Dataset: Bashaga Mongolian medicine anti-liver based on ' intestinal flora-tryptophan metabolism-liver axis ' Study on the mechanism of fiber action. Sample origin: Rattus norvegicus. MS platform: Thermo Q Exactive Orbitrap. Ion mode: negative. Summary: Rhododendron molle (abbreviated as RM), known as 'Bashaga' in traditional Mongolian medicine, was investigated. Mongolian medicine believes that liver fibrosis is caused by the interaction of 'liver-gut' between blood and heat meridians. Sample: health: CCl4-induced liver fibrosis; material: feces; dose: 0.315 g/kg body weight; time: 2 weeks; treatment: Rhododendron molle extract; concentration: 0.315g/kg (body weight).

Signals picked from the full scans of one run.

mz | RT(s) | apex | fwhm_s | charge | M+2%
247.093 | 106 | 1.1e5 | 9 | - | -
174.076 | 106 | 1.0e5 | 11 | - | -
428.153 | 106 | 1.0e5 | 9 | - | -
305.135 | 106 | 9.7e4 | 11 | - | -
253.093 | 106 | 9.5e4 | 9 | - | -
209.066 | 106 | 8.7e4 | 15 | - | -
428.140 | 106 | 8.5e4 | 13 | - | -
152.011 | 106 | 8.5e4 | 11 | - | -
158.081 | 106 | 8.3e4 | 11 | - | -
235.046 | 106 | 8.3e4 | 9 | - | -
268.049 | 106 | 8.2e4 | 11 | - | -
254.034 | 106 | 8.2e4 | 19 | - | -
299.136 | 106 | 8.1e4 | 13 | - | -
188.092 | 106 | 7.9e4 | 11 | - | -
267.099 | 106 | 7.4e4 | 9 | - | -
232.039 | 106 | 7.2e4 | 9 | - | -
383.052 | 106 | 7.2e4 | 11 | - | -
225.099 | 106 | 7.2e4 | 11 | - | -
252.058 | 106 | 6.9e4 | 6 | - | -
266.034 | 106 | 6.7e4 | 15 | - | -
138.066 | 106 | 6.6e4 | 17 | - | -
486.157 | 106 | 6.6e4 | 9 | - | -
374.094 | 106 | 6.4e4 | 11 | - | -
164.985 | 106 | 6.3e4 | 6 | - | -
183.032 | 106 | 6.1e4 | 9 | - | -
239.023 | 106 | 6.0e4 | 19 | - | -
414.137 | 106 | 5.7e4 | 9 | - | -
194.012 | 106 | 5.6e4 | 19 | - | -
292.140 | 106 | 5.5e4 | 9 | - | -
292.104 | 106 | 5.4e4 | 11 | - | -
201.087 | 106 | 5.4e4 | 9 | - | -
155.045 | 106 | 5.2e4 | 13 | - | -
218.066 | 106 | 5.1e4 | 26 | - | -
250.039 | 106 | 5.0e4 | 9 | - | -
284.981 | 106 | 5.0e4 | 9 | - | -
303.120 | 106 | 4.8e4 | 9 | - | -
250.050 | 106 | 4.8e4 | 11 | - | -
234.007 | 106 | 4.7e4 | 6 | - | -
191.055 | 106 | 4.7e4 | 26 | - | -
245.078 | 106 | 4.6e4 | 15 | - | -
166.098 | 106 | 4.5e4 | 11 | - | -
184.072 | 106 | 4.4e4 | 11 | - | -
164.001 | 106 | 4.3e4 | 11 | - | -
289.104 | 106 | 4.3e4 | 9 | - | -
327.131 | 106 | 4.1e4 | 11 | - | -
195.033 | 106 | 4.1e4 | 17 | - | -
365.156 | 106 | 4.0e4 | 11 | - | -
193.071 | 106 | 4.0e4 | 13 | - | -
172.061 | 106 | 4.0e4 | 15 | - | -
401.130 | 106 | 3.9e4 | 9 | - | -
275.088 | 106 | 3.9e4 | 11 | - | -
319.151 | 106 | 3.9e4 | 9 | - | -
203.103 | 106 | 3.8e4 | 9 | - | -
204.051 | 106 | 3.8e4 | 17 | - | -
202.017 | 106 | 3.7e4 | 11 | - | -
327.093 | 106 | 3.6e4 | 11 | - | -
435.198 | 106 | 3.6e4 | 19 | - | -
278.045 | 106 | 3.4e4 | 21 | - | -
200.067 | 108 | 1.2e5 | 9 | - | -
168.077 | 108 | 1.1e5 | 9 | - | -
536.147 | 108 | 7.4e4 | 13 | - | -
202.108 | 108 | 6.1e4 | 7 | - | -
301.984 | 108 | 6.0e4 | 11 | - | -
251.077 | 108 | 6.0e4 | 13 | - | -
266.063 | 108 | 5.9e4 | 9 | - | -
262.093 | 108 | 5.8e4 | 15 | - | -
299.098 | 108 | 5.5e4 | 9 | - | -
144.029 | 108 | 5.3e4 | 11 | - | -
264.145 | 108 | 5.1e4 | 9 | - | -
262.057 | 108 | 4.9e4 | 13 | - | -
288.120 | 108 | 4.9e4 | 11 | - | -
290.088 | 108 | 4.8e4 | 15 | - | -
367.024 | 108 | 4.7e4 | 13 | - | -
260.089 | 108 | 4.4e4 | 17 | - | -
245.114 | 108 | 3.8e4 | 9 | - | -
335.146 | 108 | 3.7e4 | 11 | - | -
238.039 | 108 | 3.5e4 | 15 | - | -
272.110 | 108 | 3.5e4 | 9 | - | -
337.078 | 108 | 3.2e4 | 11 | - | -
306.113 | 111 | 9.9e4 | 11 | - | -
338.109 | 111 | 8.5e4 | 17 | - | -
241.899 | 113 | 5.8e5 | 38 | - | -
199.804 | 113 | 4.1e5 | 13 | - | -
214.879 | 113 | 3.7e5 | 36 | - | -
146.965 | 113 | 3.1e5 | 40 | - | -
168.886 | 113 | 1.5e5 | 42 | - | -
216.876 | 113 | 1.0e5 | 17 | - | -
186.897 | 113 | 7.5e4 | 38 | - | -
193.815 | 113 | 5.4e4 | 6 | - | -
170.883 | 113 | 4.1e4 | 40 | - | -
209.948 | 115 | 4.4e5 | 36 | 1 | 15
195.905 | 115 | 2.9e5 | 38 | - | -
218.817 | 115 | 2.9e5 | 8 | - | -
220.814 | 115 | 2.8e5 | 8 | - | -
187.860 | 115 | 2.0e5 | 19 | - | -
160.841 | 115 | 1.9e5 | 19 | - | -
162.838 | 115 | 1.6e5 | 21 | - | -
141.867 | 115 | 1.5e5 | 38 | - | -
186.903 | 115 | 1.1e5 | 8 | - | -
178.871 | 115 | 9.3e4 | 8 | - | -
